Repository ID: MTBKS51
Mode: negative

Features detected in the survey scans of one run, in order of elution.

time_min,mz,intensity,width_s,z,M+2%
14.54,904.688,9.2e0,3,-,-
14.55,136.874,5.1e1,6,-,-
14.55,161.870,1.7e1,6,-,-
14.56,421.230,1.2e1,3,-,-
14.56,114.929,1.2e1,4,-,-
14.56,197.854,8.1e0,2,-,-
14.56,155.872,4.9e0,5,-,-
14.57,485.287,4.0e1,4,-,-
14.57,293.178,3.5e1,21,-,-
14.57,208.828,1.7e1,5,-,-
14.57,411.251,1.1e1,5,-,-
14.58,887.686,4.2e1,9,-,-
14.58,101.929,1.2e1,8,-,-
14.58,339.207,5.1e0,3,-,-
14.59,901.680,3.5e1,6,-,-
14.59,127.867,7.1e0,4,-,-
14.60,174.828,5.6e1,33,-,-
14.60,406.268,2.8e1,3,-,-
14.60,178.865,1.9e1,4,-,-
14.60,182.860,1.6e1,11,-,-
14.60,125.923,1.6e1,6,-,-
14.60,683.499,2.2e1,7,-,-
14.61,138.873,3.1e1,14,-,-
14.62,904.700,8.1e0,6,-,-
14.62,110.947,5.1e0,3,-,-
14.63,901.694,3.8e1,4,-,-
14.64,406.274,2.8e1,5,-,-
14.65,325.182,3.8e1,7,-,-
14.66,407.281,1.5e1,7,-,-
14.67,699.505,1.3e1,4,-,-
14.67,457.319,1.0e1,4,-,-
14.67,102.911,9.2e0,7,-,-
14.68,180.862,2.8e1,6,-,-
14.69,195.809,1.9e1,5,-,-
14.70,199.849,2.7e1,7,-,-
14.70,712.502,1.4e1,4,-,-
14.70,264.167,1.2e1,4,-,-
14.71,118.898,1.4e1,4,-,-
14.71,711.479,1.9e1,3,-,-
14.71,698.484,1.0e1,5,-,-
14.72,325.178,3.0e1,4,-,-
14.73,112.986,2.1e1,7,-,-
14.73,183.854,1.0e1,4,-,-
14.74,465.335,3.3e1,5,-,-
14.74,486.291,2.1e1,9,-,-
14.74,316.727,1.9e1,8,-,-
14.75,200.857,1.5e1,5,-,-
14.75,113.926,1.4e1,3,-,-
14.76,199.856,2.2e1,5,-,-
14.76,486.280,1.5e1,6,-,-
14.76,713.166,1.3e1,5,-,-
14.76,406.267,2.7e1,15,-,-
14.76,199.852,2.7e1,6,-,-
14.76,466.340,1.4e1,4,-,-
14.77,197.811,2.6e1,9,-,-
14.77,101.930,2.0e1,5,-,-
14.77,125.930,1.5e1,5,-,-
14.78,883.657,1.5e1,4,-,-
14.79,325.185,4.2e1,4,-,-
14.79,902.699,3.6e1,9,-,-
14.79,669.504,2.6e1,5,-,-
14.80,697.509,2.1e1,3,-,-
14.81,263.160,4.4e1,4,-,-
14.81,264.172,9.1e0,5,-,-
14.82,136.871,3.9e1,4,-,-
14.82,325.180,3.4e1,6,-,-
14.82,200.851,2.3e1,2,-,-
14.82,113.923,1.1e1,8,-,-
14.83,180.862,2.1e1,6,-,-
14.83,161.866,1.9e1,10,-,-
14.84,263.165,4.5e1,4,-,-
14.84,465.340,2.9e1,4,-,-
14.84,114.930,1.4e1,5,-,-
14.84,572.418,1.3e1,4,-,-
14.85,118.900,1.2e1,11,-,-
14.86,904.684,1.6e1,8,-,-
14.87,129.870,5.1e0,5,-,-
14.87,102.932,1.5e1,4,-,-
14.88,467.322,2.7e1,6,-,-
14.88,208.827,2.2e1,7,-,-
14.88,421.225,1.8e1,8,-,-
14.88,159.870,1.6e1,8,-,-
14.88,925.193,9.1e0,5,-,-
14.89,163.863,1.3e1,5,-,-
14.90,407.261,2.0e1,4,-,-
14.90,201.858,9.1e0,5,-,-
14.91,465.333,3.4e1,4,-,-
14.92,314.731,1.1e1,6,-,-
14.92,127.872,9.1e0,3,-,-
14.93,117.925,4.4e1,41,-,-
14.93,197.809,2.8e1,4,-,-
14.93,915.691,2.4e1,4,-,-
14.93,125.923,2.0e1,10,-,-
14.93,572.422,1.7e1,5,-,-
14.93,667.530,1.3e1,4,-,-
14.94,903.663,2.8e1,6,-,-
14.94,697.500,2.2e1,7,-,-
14.94,684.512,1.3e1,6,-,-
14.94,214.819,8.9e0,3,-,-
14.95,174.828,5.6e1,6,-,-
14.95,325.186,3.2e1,4,-,-
14.95,208.823,2.5e1,5,-,-
14.96,479.367,2.0e1,4,-,-
14.96,483.339,1.4e1,5,-,-
14.97,112.985,2.2e1,11,-,-
14.97,184.858,1.2e1,7,-,-
14.97,944.639,7.1e0,5,-,-
14.98,125.903,8.0e0,5,-,-
14.98,118.901,1.4e1,8,-,-
14.99,492.107,2.1e1,3,-,-
14.99,159.870,1.7e1,7,-,-
15.00,321.220,2.2e1,6,-,-
15.00,916.706,2.0e1,8,-,-
15.00,101.933,1.8e1,8,-,-
15.00,367.256,1.6e1,4,-,-
15.00,144.924,1.4e1,9,-,-
15.01,1005.738,1.2e1,8,-,-
15.02,325.182,3.6e1,16,-,-
15.02,178.865,1.7e1,3,-,-
15.02,407.265,1.5e1,5,-,-
15.03,318.754,1.1e1,7,-,-
15.04,210.821,1.3e1,5,-,-
15.04,888.694,4.7e1,14,-,-
15.04,162.841,2.4e1,18,-,-
15.04,138.872,2.0e1,7,-,-
15.04,206.823,1.2e1,5,-,-
15.05,485.277,5.5e1,8,-,-
15.05,451.329,4.0e1,3,-,-
15.05,915.710,3.3e1,5,-,-
15.05,883.662,1.7e1,5,-,-
15.05,659.495,1.2e1,4,-,-
15.06,904.702,1.6e1,5,-,-
15.06,182.860,1.5e1,7,-,-
15.07,902.689,5.4e1,13,-,-
15.07,125.926,2.8e1,9,-,-
15.07,381.253,1.0e1,5,-,-
15.08,136.894,2.7e1,6,-,-
15.08,684.506,2.0e1,7,-,-
15.09,481.327,2.8e1,4,1,-
15.09,492.108,2.5e1,4,-,-
15.09,161.873,1.5e1,3,-,-
15.10,174.826,4.8e1,9,-,-
15.10,160.842,2.4e1,13,-,-
15.10,483.333,1.2e1,6,-,-
15.10,171.836,1.0e1,5,-,-
15.10,715.534,8.3e0,5,-,-
15.11,407.267,1.6e1,3,-,-
15.11,123.904,1.2e1,3,-,-
15.11,690.515,9.1e0,7,-,-
15.12,888.681,4.8e1,3,-,-
15.12,697.482,3.1e1,7,-,-
15.12,572.425,2.6e1,5,-,-
15.13,114.938,2.3e1,4,-,-
15.13,160.839,2.3e1,6,-,-
15.14,199.849,3.6e1,3,-,-
15.15,293.173,3.5e1,4,-,-
15.15,136.873,3.0e1,4,-,-
15.15,457.311,2.2e1,5,-,-
15.15,118.930,1.9e1,14,-,-
15.15,199.805,1.8e1,17,-,-
15.15,433.340,1.5e1,4,-,-
15.15,249.147,9.1e0,4,-,-
15.15,641.426,3.3e1,4,-,-
15.15,144.915,2.1e1,8,-,-
15.15,184.861,1.6e1,3,-,-
15.15,306.745,1.3e1,6,-,-
15.16,883.669,2.1e1,4,-,-
15.16,308.746,2.0e1,5,-,-
15.17,481.336,3.9e1,11,-,-
15.17,451.326,3.3e1,5,-,-
15.17,138.871,2.1e1,6,-,-
15.17,176.830,1.8e1,6,-,-
15.18,465.342,3.6e1,6,-,-
15.19,114.933,2.6e1,11,-,-
15.19,264.164,1.6e1,5,-,-
15.19,164.837,1.5e1,14,-,-
15.19,135.897,1.2e1,6,-,-
15.20,406.275,4.8e1,5,-,-
15.20,208.828,2.7e1,5,-,-
15.20,904.685,2.3e1,5,-,-
15.20,161.861,1.4e1,5,-,-
15.20,174.827,4.6e1,8,-,-
15.20,641.410,2.7e1,6,-,-
15.21,627.471,1.3e1,4,-,-
15.22,199.853,4.2e1,4,-,-
15.22,439.256,2.5e1,6,-,-
15.22,234.815,1.3e1,4,-,-
15.22,905.683,1.2e1,5,-,-
15.23,136.882,4.4e1,2,-,-
15.24,465.334,4.7e1,4,-,-
15.24,494.109,3.4e1,15,-,-
15.24,467.328,3.0e1,6,-,-
15.24,572.430,2.8e1,5,-,-
15.24,509.341,1.7e1,5,-,-
15.25,293.177,4.5e1,12,-,-
15.26,669.508,3.9e1,11,-,-
15.27,197.810,4.0e1,7,-,-
15.27,479.361,3.8e1,5,-,-
15.27,916.684,3.4e1,5,-,-
15.27,101.935,2.6e1,5,-,-
15.27,507.391,1.1e1,4,-,-
15.27,120.901,9.7e0,4,-,-
15.29,125.929,2.3e1,10,-,-
15.29,493.100,1.5e1,5,-,-
15.30,199.853,5.2e1,7,-,-
15.30,200.855,5.0e1,3,-,-
15.30,492.105,4.3e1,8,-,-
15.30,144.920,1.8e1,5,-,-
15.30,176.828,1.1e1,4,-,-
15.31,889.702,3.3e1,3,-,-
15.31,727.502,2.1e1,5,-,-
15.31,283.784,9.1e0,5,-,-
15.31,197.804,2.6e1,4,-,-
15.31,118.922,2.4e1,4,-,-
15.31,407.262,1.9e1,5,-,-
15.32,885.649,2.4e1,5,-,-
15.32,700.507,2.0e1,4,-,-
15.33,713.524,2.8e1,4,-,-
15.34,406.270,4.7e1,13,-,-
15.35,425.270,3.1e1,7,-,-
15.35,458.332,1.3e1,4,-,-
15.36,569.387,2.4e1,4,-,-
15.36,123.904,1.4e1,5,-,-
15.36,915.695,5.1e1,3,-,-
15.36,125.927,3.0e1,14,-,-
15.36,407.276,2.0e1,3,-,-
15.37,485.283,5.4e1,10,-,-
15.37,917.699,3.1e1,4,-,-
15.37,926.213,1.8e1,5,-,-
15.37,234.821,1.6e1,7,-,-
15.37,726.536,1.3e1,4,-,-
15.38,199.800,1.6e1,11,-,-
15.39,572.418,3.9e1,8,-,-
15.40,698.530,2.0e1,3,-,-
15.41,480.376,3.2e1,2,-,-
15.41,670.507,2.2e1,6,-,-
15.41,299.257,1.8e1,7,-,-
15.41,890.660,1.7e1,4,-,-
15.42,457.310,4.2e1,4,-,-
15.42,210.822,2.3e1,7,-,-
15.42,234.818,1.4e1,4,-,-
15.42,916.702,3.9e1,11,-,-
15.42,249.148,1.3e1,5,-,-
15.43,572.441,2.6e1,5,-,-
15.43,993.603,9.3e0,5,-,-
15.45,101.932,2.8e1,3,-,-
15.45,507.360,1.8e1,4,-,-
15.46,199.804,1.9e1,2,-,-
15.46,527.430,1.6e1,4,-,-
15.46,132.872,1.4e1,8,-,-
15.47,325.180,3.6e1,7,-,-
15.47,883.660,3.5e1,3,-,-
15.47,698.493,2.3e1,4,-,-
15.47,496.098,2.3e1,8,-,-
15.47,486.285,1.5e1,4,-,-
15.47,406.273,5.5e1,11,-,-
15.47,293.174,4.1e1,8,-,-
15.47,164.837,2.3e1,11,-,-
15.47,144.921,2.1e1,7,-,-
15.47,807.605,1.1e1,3,-,-
15.48,192.834,1.3e1,4,-,-
15.49,308.754,2.2e1,4,-,-
15.50,199.849,5.2e1,15,-,-
15.50,136.889,4.8e1,17,-,-
15.50,208.825,2.8e1,11,-,-
15.50,321.210,1.9e1,2,-,-
15.50,495.118,1.7e1,3,-,-
15.50,789.532,1.3e1,5,-,-
15.51,483.343,3.8e1,10,-,-
15.51,219.844,2.5e1,5,-,-
15.51,234.821,1.9e1,5,-,-
15.51,801.611,1.6e1,6,-,-
15.51,125.871,1.0e1,9,-,-
15.51,1022.626,1.0e1,4,-,-
15.51,954.625,1.0e1,5,-,-
15.51,733.484,1.0e1,3,-,-
15.52,160.839,5.1e1,8,-,-
15.52,174.828,3.5e1,4,-,-
15.52,900.662,1.7e1,3,-,-
15.52,496.332,1.0e1,2,-,-
15.53,481.329,3.4e1,5,-,-
15.53,873.679,1.8e1,5,-,-
15.53,684.517,3.5e1,5,-,-
15.53,1001.244,1.3e1,8,-,-
15.53,102.937,1.2e1,5,-,-
15.54,195.811,5.6e1,14,-,-
15.54,697.488,4.4e1,10,-,-
15.54,670.511,3.1e1,4,-,-
15.54,700.505,2.0e1,4,-,-
15.54,118.929,1.7e1,3,-,-
15.55,713.178,2.4e1,4,-,-
15.55,859.619,1.6e1,4,-,-
15.56,406.267,5.7e1,14,-,-
15.56,805.629,1.5e1,8,-,-
15.57,884.653,2.8e1,4,-,-
15.57,114.935,2.3e1,12,-,-
15.57,725.521,1.7e1,3,-,-
15.58,831.614,2.5e1,4,-,-
15.58,144.922,2.1e1,4,-,-
15.59,916.702,5.4e1,8,-,-
15.59,669.518,4.8e1,5,-,-
15.59,884.666,3.4e1,9,-,-
15.59,846.596,2.4e1,4,-,-
15.59,127.872,1.5e1,8,-,-
15.59,132.869,1.3e1,4,-,-
15.60,407.276,2.5e1,4,-,-
15.60,452.350,1.8e1,6,-,-
15.60,573.421,1.8e1,5,-,-
15.60,932.670,1.6e1,3,-,-
15.61,467.313,3.3e1,7,-,-
15.61,221.839,2.0e1,5,-,-
15.61,871.633,1.4e1,6,-,-
15.62,382.288,2.4e1,5,-,-
15.62,599.439,1.8e1,3,-,-
15.62,277.146,1.6e1,4,-,-
15.63,627.439,5.3e1,6,-,-
15.63,168.835,3.4e1,6,-,-
15.63,216.853,2.9e1,12,-,-
15.64,114.933,2.4e1,4,-,-
15.64,200.853,5.5e1,4,-,-
15.64,199.848,4.8e1,7,-,-
15.64,208.822,2.7e1,7,-,-
15.64,655.517,2.3e1,5,-,-
15.64,118.928,1.7e1,6,-,-
15.64,577.418,1.3e1,3,-,-
15.64,707.507,1.3e1,4,-,-
15.65,293.173,3.7e1,9,-,-
15.65,495.112,3.0e1,7,-,-
15.65,509.322,1.9e1,5,-,-
15.65,411.254,1.4e1,4,-,-
15.66,890.694,1.2e1,4,-,-
15.66,808.368,1.1e1,5,-,-
15.67,572.434,5.4e1,8,-,-
15.67,264.170,2.2e1,18,-,-
15.67,127.876,1.3e1,5,-,-
15.67,272.786,1.1e1,9,-,-
15.68,899.652,2.8e1,5,-,-
15.69,481.330,5.8e1,9,-,-
15.69,437.339,3.4e1,9,-,-
15.69,199.852,5.3e1,5,-,-
15.69,219.842,3.0e1,5,-,-
15.69,777.596,8.6e0,5,-,-
15.70,457.317,1.8e1,5,-,-
15.70,1029.529,1.8e1,4,-,-
15.70,779.623,1.6e1,5,-,-
15.71,883.649,5.0e1,7,-,-
15.72,889.670,5.7e1,5,-,-
15.72,793.634,2.2e1,8,-,-
15.72,482.333,1.9e1,20,-,-
15.72,931.706,1.6e1,6,-,-
15.72,691.558,1.5e1,5,-,-
15.72,702.535,1.1e1,4,-,-
15.73,627.446,4.1e1,5,-,-
15.74,136.889,4.0e1,6,-,-
15.74,900.653,2.8e1,5,-,-
15.74,687.499,1.2e1,7,-,-
15.75,164.835,3.4e1,11,-,-
15.75,698.512,3.2e1,3,-,-
15.75,479.350,3.5e1,5,-,-
15.75,667.518,3.1e1,5,-,-
15.75,1005.726,2.7e1,6,-,-
15.75,929.673,2.7e1,7,-,-
15.75,527.433,1.9e1,4,-,-
15.75,817.639,1.4e1,5,-,-
15.75,206.832,9.1e0,6,-,-
15.76,199.855,5.0e1,6,-,-
15.76,685.522,3.9e1,6,-,-
15.76,308.750,2.5e1,7,-,-
15.76,208.823,2.3e1,7,-,-
15.76,339.201,1.6e1,4,-,-
15.77,569.364,1.5e1,3,-,-
15.78,113.925,2.8e1,37,-,-
15.78,453.345,2.4e1,6,-,-
15.79,845.616,5.4e1,7,-,-
15.79,885.665,3.8e1,17,-,-
15.79,713.498,3.4e1,12,-,-
15.79,847.615,2.1e1,9,-,-
15.79,906.662,9.1e0,5,-,-
15.80,200.855,5.3e1,9,-,-
15.80,485.291,5.3e1,8,-,-
15.80,406.273,5.3e1,13,-,-
15.80,101.930,3.7e1,28,-,-
15.80,125.925,2.6e1,5,-,-
15.80,201.847,2.3e1,3,-,-
15.80,1014.529,1.6e1,4,-,-
15.80,496.098,5.4e1,13,-,-
15.80,481.339,4.5e1,4,-,-
15.80,439.325,2.1e1,4,-,-
15.80,955.629,2.0e1,3,-,-
15.81,395.267,2.4e1,5,-,-
15.81,442.161,1.6e1,4,-,-
15.81,920.471,1.5e1,5,-,-
15.82,917.688,4.9e1,4,-,-
15.82,495.109,4.2e1,8,-,-
15.82,325.182,2.9e1,9,-,-
15.82,713.191,2.9e1,5,-,-
15.82,144.922,2.6e1,17,-,-
15.82,900.710,1.9e1,3,-,-
15.82,882.651,1.3e1,6,-,-
15.83,136.893,4.9e1,21,-,-
